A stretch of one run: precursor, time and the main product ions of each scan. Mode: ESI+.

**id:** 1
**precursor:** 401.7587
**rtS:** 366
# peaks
70.069 [67]
71.072 [4]
86.101 [11]
110.078 [27]
116.077 [13]
166.070 [24]
183.159 [10]
211.157 [7]
223.169 [19]
229.169 [100]
230.172 [12]
233.154 [9]
234.139 [16]
251.165 [45]
252.168 [6]
261.148 [5]
279.162 [4]
336.236 [5]
364.256 [19]
376.222 [4]

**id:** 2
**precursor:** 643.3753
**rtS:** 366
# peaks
70.069 [85]
86.101 [18]
110.078 [5]
116.077 [6]
120.088 [17]
127.094 [49]
155.090 [70]
183.160 [100]
184.163 [9]
211.156 [34]
212.158 [4]
217.147 [39]
218.149 [6]
223.160 [5]
229.168 [58]
230.172 [6]
245.142 [14]
245.200 [12]
251.166 [8]
268.182 [5]
274.172 [10]
284.156 [17]
302.170 [8]
342.260 [35]
343.262 [7]
401.787 [8]
415.258 [5]

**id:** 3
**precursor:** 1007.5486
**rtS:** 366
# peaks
217.146 [4]
229.168 [9]
245.143 [5]
344.204 [4]
360.214 [5]
383.252 [83]
384.256 [20]
583.361 [6]
627.388 [23]
628.391 [10]
781.508 [9]
782.513 [5]
889.535 [100]
890.539 [54]
891.542 [16]
926.554 [17]
927.557 [10]

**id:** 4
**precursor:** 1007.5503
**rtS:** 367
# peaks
229.168 [10]
245.143 [5]
360.212 [6]
383.252 [88]
384.255 [18]
472.270 [4]
583.358 [7]
627.388 [24]
628.392 [10]
781.506 [10]
782.513 [4]
889.534 [100]
890.537 [55]
891.541 [16]
926.555 [20]
927.558 [11]

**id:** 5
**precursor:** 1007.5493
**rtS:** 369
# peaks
217.147 [4]
229.169 [11]
245.144 [7]
263.155 [5]
344.204 [4]
360.214 [7]
383.252 [100]
384.255 [22]
399.228 [4]
583.359 [8]
627.388 [26]
628.393 [10]
781.508 [9]
889.534 [88]
890.537 [47]
891.542 [16]
926.552 [18]
927.555 [8]

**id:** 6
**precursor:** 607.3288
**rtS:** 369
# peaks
70.069 [27]
86.101 [8]
116.077 [8]
136.084 [13]
155.090 [8]
183.160 [11]
185.175 [7]
200.151 [5]
213.100 [8]
213.172 [8]
217.147 [9]
229.167 [10]
230.127 [100]
231.130 [13]
245.143 [9]
252.149 [5]
337.245 [11]
594.361 [7]

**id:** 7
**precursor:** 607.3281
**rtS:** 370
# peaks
70.069 [36]
86.102 [10]
116.077 [7]
120.087 [4]
133.068 [5]
136.083 [12]
155.091 [6]
183.160 [12]
185.175 [9]
211.157 [4]
213.101 [7]
213.173 [12]
217.146 [7]
229.168 [6]
230.127 [100]
231.131 [10]
245.143 [9]
252.150 [5]
337.242 [8]
365.237 [5]
376.246 [4]
594.361 [7]

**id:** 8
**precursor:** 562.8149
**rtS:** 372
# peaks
70.069 [34]
72.085 [26]
84.049 [9]
101.077 [7]
118.093 [26]
120.088 [13]
171.159 [37]
199.119 [22]
199.155 [36]
217.146 [11]
227.116 [27]
229.132 [11]
245.142 [19]
342.202 [24]
344.202 [100]
345.205 [17]
358.234 [8]
405.237 [20]
405.739 [9]
427.296 [10]
454.775 [7]
455.292 [27]
463.780 [64]
464.282 [33]
464.783 [10]
472.268 [12]
472.321 [12]
504.312 [8]

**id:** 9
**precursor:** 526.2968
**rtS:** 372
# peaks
70.069 [54]
72.084 [7]
86.101 [21]
110.078 [24]
116.077 [20]
120.086 [7]
130.071 [17]
136.083 [24]
144.089 [27]
155.090 [7]
158.092 [42]
159.099 [11]
168.090 [9]
169.143 [7]
171.101 [100]
181.107 [39]
199.099 [16]
215.151 [60]
227.168 [79]
228.170 [10]
229.167 [18]
235.158 [10]
267.166 [11]
268.162 [22]
284.194 [10]
312.189 [38]
395.253 [32]
413.243 [11]

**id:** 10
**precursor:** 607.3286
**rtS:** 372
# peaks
70.069 [28]
86.101 [9]
116.078 [4]
133.069 [7]
136.083 [13]
155.091 [6]
183.160 [10]
185.176 [8]
213.099 [7]
213.172 [13]
217.145 [10]
229.169 [4]
230.127 [100]
231.129 [10]
245.143 [5]
252.150 [5]
337.245 [11]
365.240 [7]
376.247 [4]
594.360 [7]

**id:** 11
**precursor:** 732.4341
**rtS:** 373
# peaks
70.069 [25]
86.101 [9]
110.077 [19]
116.077 [4]
120.087 [7]
153.086 [36]
181.083 [76]
182.085 [7]
183.159 [20]
211.156 [14]
213.136 [26]
223.169 [13]
229.168 [100]
230.171 [10]
249.150 [11]
251.165 [19]
277.147 [11]
294.174 [37]
346.207 [6]
730.458 [7]

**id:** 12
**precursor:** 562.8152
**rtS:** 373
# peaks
70.069 [34]
72.085 [26]
84.049 [9]
101.077 [8]
118.093 [28]
120.087 [15]
171.159 [37]
199.119 [24]
199.156 [35]
217.146 [11]
227.116 [28]
229.132 [13]
245.142 [21]
326.190 [8]
342.202 [25]
344.202 [100]
345.205 [17]
358.234 [9]
405.237 [21]
405.739 [10]
427.297 [11]
455.292 [28]
463.780 [67]
464.282 [32]
464.784 [11]
472.268 [13]
472.321 [13]
504.312 [8]

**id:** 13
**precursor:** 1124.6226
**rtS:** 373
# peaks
199.156 [5]
296.215 [4]
342.201 [20]
344.202 [23]
427.297 [4]
454.256 [11]
455.252 [5]
455.292 [28]
456.296 [8]
472.268 [16]
472.319 [9]
486.301 [7]
554.367 [5]
555.364 [9]
583.359 [100]
584.362 [30]
585.364 [7]
653.441 [15]
654.444 [6]
682.434 [12]
683.438 [4]
781.508 [44]
782.511 [19]
783.514 [4]
926.553 [85]
927.556 [41]
928.559 [11]

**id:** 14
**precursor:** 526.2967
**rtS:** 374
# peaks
70.069 [44]
86.101 [21]
110.077 [11]
116.076 [12]
120.087 [8]
130.072 [11]
136.083 [13]
144.089 [27]
155.091 [8]
158.093 [51]
159.099 [8]
171.101 [100]
172.105 [9]
181.108 [37]
199.099 [12]
210.139 [7]
215.151 [72]
216.154 [8]
227.168 [83]
228.171 [15]
229.168 [13]
267.164 [13]
268.161 [17]
284.194 [17]
312.190 [39]
313.192 [8]
395.253 [42]
413.241 [11]

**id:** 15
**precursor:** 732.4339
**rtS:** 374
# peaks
70.069 [23]
86.102 [12]
110.078 [20]
116.078 [5]
153.086 [36]
155.090 [5]
181.083 [65]
182.086 [6]
183.160 [17]
211.156 [14]
213.136 [25]
223.169 [18]
229.169 [100]
230.171 [14]
249.150 [13]
251.165 [18]
266.178 [5]
277.148 [11]
294.174 [28]
295.176 [5]
346.209 [4]
439.318 [6]

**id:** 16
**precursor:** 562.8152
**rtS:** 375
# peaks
70.069 [33]
72.085 [24]
84.049 [9]
118.093 [27]
120.087 [14]
171.159 [38]
199.119 [22]
199.155 [36]
217.146 [12]
227.116 [28]
229.131 [12]
245.142 [20]
342.202 [26]
344.202 [100]
345.205 [18]
358.234 [9]
405.237 [22]
405.739 [10]
427.296 [12]
454.775 [8]
455.292 [29]
456.296 [8]
463.780 [70]
464.282 [36]
464.784 [11]
472.268 [13]
472.320 [14]
504.312 [9]

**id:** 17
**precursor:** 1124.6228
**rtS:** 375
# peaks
199.156 [5]
296.215 [4]
342.201 [19]
344.202 [21]
427.296 [4]
454.256 [10]
455.248 [5]
455.292 [27]
456.295 [7]
472.268 [14]
472.320 [8]
486.300 [6]
554.368 [5]
555.364 [9]
583.359 [100]
584.362 [33]
585.364 [7]
653.442 [16]
654.444 [7]
682.433 [12]
683.437 [5]
781.508 [51]
782.511 [24]
783.514 [5]
926.554 [99]
927.556 [49]
928.559 [13]

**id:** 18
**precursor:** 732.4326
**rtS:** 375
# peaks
70.069 [27]
86.101 [9]
110.078 [22]
116.077 [6]
127.093 [5]
153.086 [39]
181.082 [70]
182.085 [6]
183.159 [30]
211.158 [19]
213.136 [26]
217.146 [8]
223.168 [15]
229.168 [100]
230.127 [5]
230.172 [15]
249.149 [13]
251.165 [18]
277.147 [10]
294.173 [35]
439.319 [7]

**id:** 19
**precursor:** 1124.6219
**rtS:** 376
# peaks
199.155 [5]
342.201 [17]
344.202 [19]
454.257 [8]
455.246 [5]
455.292 [24]
456.296 [6]
472.268 [12]
472.319 [7]
486.300 [6]
554.367 [4]
555.364 [8]
583.359 [89]
584.362 [29]
585.365 [7]
653.442 [14]
654.443 [7]
682.433 [12]
683.437 [4]
753.512 [4]
781.508 [53]
782.511 [24]
783.514 [5]
926.554 [100]
927.557 [52]
928.560 [14]

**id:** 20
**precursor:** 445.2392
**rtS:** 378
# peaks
70.069 [78]
71.072 [5]
72.084 [18]
86.101 [5]
120.087 [8]
127.094 [14]
136.083 [100]
137.087 [7]
155.090 [30]
183.159 [4]
217.146 [37]
218.149 [6]
229.168 [60]
230.172 [8]
235.158 [52]
236.161 [8]
245.143 [19]
263.155 [38]
264.158 [6]
286.193 [13]
314.197 [9]
360.214 [5]
383.252 [28]
384.255 [6]
399.227 [8]

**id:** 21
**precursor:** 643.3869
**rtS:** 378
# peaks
70.069 [27]
86.101 [9]
101.077 [5]
116.076 [5]
120.087 [4]
127.093 [6]
130.057 [4]
147.085 [15]
155.092 [12]
169.143 [9]
183.159 [29]
185.176 [7]
197.139 [4]
211.157 [20]
213.173 [8]
217.146 [6]
226.132 [17]
227.117 [9]
229.167 [12]
230.125 [5]
244.144 [100]
245.145 [12]
255.126 [5]
283.125 [6]
325.207 [18]
342.260 [15]
409.308 [7]
553.368 [12]

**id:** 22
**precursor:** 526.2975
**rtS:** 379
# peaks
70.069 [44]
86.102 [17]
110.077 [8]
127.093 [7]
130.072 [11]
136.083 [7]
144.089 [43]
158.093 [41]
171.101 [100]
172.105 [17]
181.108 [44]
199.098 [15]
210.141 [9]
215.151 [71]
216.154 [9]
227.167 [98]
228.172 [12]
229.167 [13]
239.168 [7]
267.164 [13]
268.161 [19]
284.193 [11]
312.189 [45]
313.192 [12]
395.252 [41]
413.241 [11]

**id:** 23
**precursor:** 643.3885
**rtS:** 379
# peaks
70.069 [27]
72.085 [5]
86.101 [12]
116.077 [11]
147.084 [17]
155.090 [10]
169.143 [12]
183.160 [21]
185.176 [7]
197.139 [8]
211.157 [23]
213.172 [8]
217.146 [9]
226.132 [12]
227.115 [10]
229.168 [9]
230.128 [9]
244.144 [100]
245.147 [15]
283.125 [8]
310.231 [6]
325.205 [17]
342.262 [8]
409.306 [6]
553.366 [16]

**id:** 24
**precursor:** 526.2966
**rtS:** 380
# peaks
70.069 [50]
86.101 [26]
116.077 [7]
130.074 [9]
141.109 [7]
144.089 [27]
158.093 [35]
159.099 [8]
169.142 [7]
171.101 [100]
172.106 [10]
181.107 [32]
184.111 [10]
199.098 [10]
215.152 [58]
227.168 [89]
228.171 [9]
229.169 [11]
239.168 [7]
267.167 [11]
268.160 [17]
284.193 [11]
312.190 [41]
313.193 [13]
395.254 [30]
413.242 [9]

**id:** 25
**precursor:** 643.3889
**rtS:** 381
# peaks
70.069 [37]
72.085 [9]
86.101 [10]
116.077 [11]
120.087 [5]
147.085 [18]
155.090 [7]
169.143 [10]
183.160 [14]
185.177 [7]
197.140 [7]
211.156 [14]
213.172 [6]
217.147 [10]
226.131 [17]
227.117 [8]
229.169 [10]
230.127 [5]
244.143 [100]
245.144 [18]
325.206 [15]
342.259 [7]
409.306 [8]
438.300 [7]
553.370 [15]

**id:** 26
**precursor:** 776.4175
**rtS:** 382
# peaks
70.070 [14]
86.102 [7]
169.143 [6]
183.160 [6]
197.140 [5]
211.156 [7]
215.152 [11]
229.168 [18]
230.127 [17]
244.142 [12]
245.128 [100]
246.131 [14]
296.216 [11]
331.180 [13]
530.332 [10]
583.356 [11]
626.388 [8]
725.462 [32]
726.465 [17]
774.464 [33]

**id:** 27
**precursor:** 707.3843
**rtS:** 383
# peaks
70.069 [50]
72.084 [16]
86.101 [18]
116.077 [61]
141.109 [13]
169.107 [19]
183.160 [26]
186.135 [100]
211.156 [31]
214.131 [29]
229.168 [44]
230.127 [24]
244.144 [27]
245.144 [23]
250.133 [18]
360.212 [20]
507.292 [33]
705.438 [38]

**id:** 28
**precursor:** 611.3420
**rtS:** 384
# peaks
70.069 [29]
72.084 [6]
86.101 [15]
116.077 [7]
120.087 [6]
169.143 [11]
174.077 [8]
197.140 [14]
215.151 [6]
217.148 [5]
229.168 [14]
230.127 [9]
244.144 [7]
245.128 [100]
246.131 [11]
259.170 [10]
287.169 [8]
296.216 [11]
342.203 [8]
395.288 [6]
583.359 [6]

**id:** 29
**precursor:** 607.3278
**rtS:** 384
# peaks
70.069 [26]
86.101 [8]
133.069 [5]
136.083 [10]
155.091 [7]
183.160 [8]
185.177 [10]
213.100 [8]
213.172 [9]
217.147 [8]
230.127 [100]
231.130 [9]
245.141 [10]
252.149 [7]
337.244 [12]
365.242 [6]
594.361 [5]

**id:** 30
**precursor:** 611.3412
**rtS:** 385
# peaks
70.068 [23]
72.085 [5]
84.049 [5]
86.101 [12]
101.077 [4]
116.077 [6]
120.088 [9]
169.143 [7]
174.076 [5]
197.140 [12]
215.151 [6]
217.146 [4]
227.116 [5]
229.167 [10]
230.127 [8]
244.144 [4]
245.128 [100]
246.132 [10]
259.170 [8]
287.168 [6]
296.214 [12]
342.203 [10]
395.289 [8]

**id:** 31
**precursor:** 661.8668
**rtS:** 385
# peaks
70.069 [33]
86.101 [17]
101.078 [6]
116.076 [5]
120.087 [8]
147.084 [10]
197.140 [6]
227.115 [7]
229.168 [11]
230.128 [20]
244.144 [63]
245.128 [100]
246.131 [11]
298.195 [8]
496.342 [10]

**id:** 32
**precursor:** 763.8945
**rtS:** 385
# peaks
70.069 [10]
86.101 [5]
147.085 [15]
183.161 [5]
211.156 [4]
217.145 [6]
227.116 [5]
229.169 [9]
230.127 [9]
244.144 [100]
245.146 [18]
263.155 [5]
337.243 [7]
365.240 [6]
507.292 [5]

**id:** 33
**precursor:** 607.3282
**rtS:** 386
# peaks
70.069 [21]
86.101 [4]
133.068 [5]
136.083 [11]
155.090 [6]
183.160 [8]
185.176 [10]
213.100 [7]
213.172 [9]
217.147 [6]
230.127 [100]
231.129 [11]
245.141 [7]
252.149 [5]
337.244 [11]
365.240 [6]
376.246 [6]
594.359 [7]

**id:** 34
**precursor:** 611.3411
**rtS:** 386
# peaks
70.069 [28]
86.101 [14]
101.077 [8]
116.076 [5]
120.087 [4]
136.083 [4]
169.143 [7]
174.076 [5]
197.140 [13]
215.151 [5]
217.147 [5]
229.168 [8]
230.127 [13]
231.129 [5]
244.142 [4]
245.128 [100]
246.132 [12]
259.171 [5]
287.168 [5]
296.214 [12]
342.202 [9]
395.289 [9]
455.294 [5]
609.373 [5]

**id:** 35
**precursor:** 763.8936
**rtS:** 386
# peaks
70.069 [11]
86.101 [5]
147.084 [8]
183.160 [7]
217.147 [5]
227.116 [5]
229.168 [10]
230.127 [6]
244.144 [100]
245.146 [18]
263.156 [5]
337.243 [9]
360.213 [4]
365.240 [9]
656.364 [6]

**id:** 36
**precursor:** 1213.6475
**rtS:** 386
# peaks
217.147 [4]
230.127 [12]
245.143 [5]
337.244 [13]
365.240 [43]
366.244 [7]
376.247 [7]
399.227 [6]
440.278 [6]
473.304 [5]
577.332 [4]
594.361 [100]
595.364 [30]
596.367 [6]
609.377 [15]
610.380 [5]
620.382 [4]
838.495 [23]
839.499 [10]
984.613 [12]
985.618 [7]
1001.568 [9]
1002.570 [5]

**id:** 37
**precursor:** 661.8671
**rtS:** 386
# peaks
70.069 [27]
86.101 [14]
101.077 [5]
116.077 [5]
147.085 [8]
169.143 [4]
183.159 [6]
197.140 [5]
223.159 [4]
227.118 [7]
229.168 [8]
230.127 [17]
244.144 [45]
245.128 [100]
246.131 [10]
298.194 [7]
342.202 [6]
397.269 [10]
496.342 [11]

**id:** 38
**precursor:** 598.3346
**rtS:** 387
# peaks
70.069 [57]
72.084 [11]
86.101 [16]
116.077 [11]
136.083 [8]
147.084 [20]
171.123 [11]
183.160 [17]
185.102 [7]
211.156 [20]
212.117 [7]
217.146 [21]
227.117 [14]
229.169 [12]
230.127 [8]
244.144 [100]
245.142 [29]
255.128 [10]
263.154 [8]
270.198 [8]
283.125 [7]
310.232 [13]
329.201 [12]
337.244 [7]
344.205 [7]
360.213 [9]
553.366 [27]
554.367 [9]

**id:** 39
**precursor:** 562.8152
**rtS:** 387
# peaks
70.069 [38]
72.085 [29]
84.049 [10]
101.077 [8]
118.093 [27]
120.087 [16]
171.159 [41]
199.119 [23]
199.155 [39]
217.146 [13]
227.116 [30]
229.132 [12]
245.139 [29]
342.202 [28]
344.202 [100]
345.205 [17]
358.234 [9]
405.237 [20]
405.739 [9]
427.296 [12]
454.774 [8]
455.292 [31]
456.296 [8]
463.780 [67]
464.282 [33]
464.783 [10]
472.268 [13]
472.320 [15]

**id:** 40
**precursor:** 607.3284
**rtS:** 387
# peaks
70.069 [20]
86.101 [4]
133.069 [4]
136.083 [11]
155.091 [7]
183.160 [9]
185.175 [9]
213.100 [8]
213.172 [9]
217.146 [6]
230.127 [100]
231.130 [10]
245.141 [7]
252.149 [7]
337.244 [13]
365.241 [6]
376.245 [6]
594.360 [7]

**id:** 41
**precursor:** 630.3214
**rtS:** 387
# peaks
70.069 [53]
86.101 [11]
116.077 [7]
120.088 [27]
127.094 [75]
155.091 [100]
156.092 [6]
183.159 [28]
211.156 [14]
213.136 [20]
217.146 [21]
226.168 [11]
229.168 [30]
230.125 [7]
233.110 [6]
244.144 [10]
244.180 [54]
245.141 [16]
245.182 [8]
274.173 [6]
284.155 [8]
302.169 [13]
340.207 [22]
341.207 [7]
344.203 [6]
471.253 [6]
488.313 [12]
628.408 [13]

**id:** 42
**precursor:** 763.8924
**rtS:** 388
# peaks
70.069 [11]
147.084 [16]
183.160 [5]
217.146 [6]
227.116 [5]
229.169 [7]
230.127 [8]
244.144 [100]
245.145 [13]
263.156 [6]
337.243 [6]
365.240 [6]
507.292 [5]
656.363 [6]

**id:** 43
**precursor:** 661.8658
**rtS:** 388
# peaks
70.069 [22]
84.049 [5]
86.101 [14]
101.077 [4]
116.077 [5]
120.087 [5]
147.085 [6]
148.070 [4]
183.160 [5]
197.141 [4]
223.159 [5]
226.132 [4]
229.168 [7]
230.127 [17]
244.144 [36]
245.128 [100]
246.131 [11]
298.193 [8]
342.202 [8]
397.270 [8]
455.293 [5]
496.343 [10]

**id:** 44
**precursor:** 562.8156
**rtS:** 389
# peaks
70.069 [40]
72.085 [29]
84.049 [11]
101.077 [9]
118.093 [27]
120.088 [16]
171.159 [43]
195.124 [8]
199.119 [25]
199.155 [40]
217.146 [13]
227.116 [30]
229.132 [13]
245.138 [35]
326.191 [8]
342.202 [29]
344.202 [100]
345.205 [17]
358.234 [9]
405.237 [20]
405.740 [10]
427.297 [11]
455.292 [29]
463.780 [57]
464.282 [30]
464.784 [9]
472.268 [12]
472.320 [14]

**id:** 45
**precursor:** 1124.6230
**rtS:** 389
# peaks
199.156 [6]
296.214 [5]
342.201 [22]
344.202 [26]
359.229 [5]
427.296 [6]
454.257 [11]
455.247 [6]
455.292 [31]
456.295 [9]
472.269 [17]
472.319 [11]
473.273 [5]
486.299 [7]
554.366 [5]
555.363 [10]
583.359 [100]
584.362 [34]
585.364 [7]
653.442 [13]
654.443 [5]
682.434 [11]
781.507 [42]
782.510 [20]
827.480 [7]
926.553 [98]
927.556 [50]
928.558 [12]

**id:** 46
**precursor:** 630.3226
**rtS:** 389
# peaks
70.069 [73]
72.085 [9]
86.102 [16]
116.076 [13]
120.088 [29]
127.094 [65]
155.090 [100]
156.093 [9]
183.160 [31]
211.156 [16]
213.136 [25]
217.145 [18]
226.169 [11]
227.116 [7]
229.168 [36]
230.127 [8]
244.146 [12]
244.180 [51]
245.142 [20]
245.182 [9]
261.106 [8]
274.171 [8]
302.168 [12]
340.206 [20]
341.205 [9]
344.202 [7]
488.319 [13]
628.409 [17]

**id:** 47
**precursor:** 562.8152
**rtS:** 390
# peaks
70.069 [44]
72.085 [31]
84.049 [11]
101.077 [9]
118.093 [28]
120.087 [17]
171.159 [45]
195.124 [8]
199.119 [23]
199.156 [42]
217.147 [13]
227.116 [33]
229.131 [14]
245.141 [31]
326.190 [8]
342.202 [28]
344.202 [100]
345.205 [17]
358.235 [8]
405.237 [19]
405.739 [9]
427.296 [12]
455.291 [25]
463.780 [55]
464.282 [26]
464.783 [10]
472.268 [12]
472.320 [11]

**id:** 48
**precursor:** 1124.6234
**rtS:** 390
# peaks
199.156 [7]
244.143 [5]
296.215 [5]
342.202 [25]
343.205 [5]
344.202 [30]
427.295 [6]
454.257 [11]
455.247 [6]
455.292 [32]
456.297 [7]
472.269 [17]
472.320 [10]
486.300 [7]
554.369 [5]
555.365 [9]
583.359 [93]
584.362 [32]
585.365 [6]
653.442 [11]
654.445 [6]
682.434 [10]
781.507 [42]
782.510 [19]
827.479 [5]
926.553 [100]
927.555 [49]
928.558 [14]

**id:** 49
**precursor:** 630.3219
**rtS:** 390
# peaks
70.069 [100]
72.085 [12]
86.101 [30]
104.059 [13]
110.079 [13]
116.076 [22]
120.088 [31]
127.094 [69]
136.084 [17]
155.090 [95]
183.160 [39]
185.103 [11]
211.157 [26]
213.136 [34]
215.153 [17]
217.146 [32]
226.169 [18]
229.168 [79]
230.126 [16]
233.109 [14]
244.143 [19]
244.179 [43]
245.143 [27]
283.123 [16]
302.167 [13]
337.242 [15]
340.207 [18]
628.410 [47]

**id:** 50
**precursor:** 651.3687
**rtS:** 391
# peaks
70.069 [26]
86.101 [7]
116.077 [6]
147.085 [16]
183.160 [8]
201.135 [6]
211.157 [9]
212.115 [19]
215.152 [4]
227.116 [5]
229.168 [13]
230.126 [15]
244.144 [100]
245.144 [14]
309.175 [5]
310.232 [6]
337.243 [4]
440.279 [6]
553.367 [16]
554.372 [5]

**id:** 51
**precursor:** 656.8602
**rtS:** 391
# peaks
70.069 [54]
72.084 [7]
86.101 [61]
110.077 [11]
116.077 [51]
120.088 [9]
136.083 [10]
167.091 [9]
183.159 [20]
184.118 [8]
185.175 [12]
203.078 [9]
211.158 [15]
212.115 [28]
213.100 [12]
213.172 [15]
215.153 [9]
217.095 [7]
229.168 [20]
230.127 [100]
231.130 [14]
244.145 [17]
245.131 [24]
252.151 [7]
316.169 [8]
331.180 [20]
337.244 [19]
365.239 [12]

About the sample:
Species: Burkholderia
Mass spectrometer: impact
Extract: solid-phase extraction
Time: 48 h
Genotype: hmgA variant
Medium: LB
Strain: Burkholderia cenocepacia J2315 hmgA variant
Title: Burkholderia trimethoprim LB
